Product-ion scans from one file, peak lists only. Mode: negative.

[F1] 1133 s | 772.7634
mass_to_charge: [677.5719,560.8553,523.9656,509.9086,478.8273,465.8841,464.3321,460.8181,442.8079,424.7938,378.8048,211.0428,176.9353,161.2011,141.0667]
i: [46,47,40,43,100,43,41,80,70,82,43,44,47,39,46]

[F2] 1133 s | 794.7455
mass_to_charge: [640.7555,575.0485,565.4273,563.1380,523.4710,285.9244,283.8696,207.1405,119.0239,96.9700,62.0915]
i: [100,94,91,94,98,95,92,83,87,95,69]

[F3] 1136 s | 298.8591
mass_to_charge: [180.7321,131.5826,123.4286,95.2223,91.3241,79.4442,64.8140,60.0962]
i: [48,44,42,45,100,37,45,38]

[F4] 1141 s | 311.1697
mass_to_charge: [311.1693,145.7177,135.6130,125.8531,102.2993,91.3169,87.5621,55.9001]
i: [100,2,2,2,2,14,2,2]

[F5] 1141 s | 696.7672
mass_to_charge: [648.3535,526.7457,396.8068,308.8765,265.9166,263.0274,239.2965,201.0217]
i: [74,100,69,66,62,68,78,63]

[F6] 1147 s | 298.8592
mass_to_charge: [155.0078,93.7765,91.3173,72.5503,54.9953]
i: [45,39,100,48,38]

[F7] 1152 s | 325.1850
mass_to_charge: [325.1844,186.1277,164.2271,91.7563,79.3756,70.1805]
i: [100,3,3,3,2,3]

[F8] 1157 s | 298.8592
mass_to_charge: [298.8599,189.7877,136.0451,69.0142]
i: [100,69,70,58]

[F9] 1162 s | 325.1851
mass_to_charge: [325.1846,301.2171,199.1743,196.8279,135.9922,125.8346,75.9860]
i: [100,2,2,2,2,2,2]

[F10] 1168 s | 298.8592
mass_to_charge: [298.8573,280.8483,255.2102,105.0092]
i: [100,72,68,57]

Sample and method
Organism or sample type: Homo sapiens
Mass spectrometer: Thermo Q Exactive Orbitrap
Run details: strain: LNCaP AI; material: LNCaP AI cells; extract: butanol-methanol (1:1); method: negative polarity, reversed-phase C18; chromatography: Reversed phase; Acquity CSH C18 (100 x 2.1mm, 1.7um)
Study: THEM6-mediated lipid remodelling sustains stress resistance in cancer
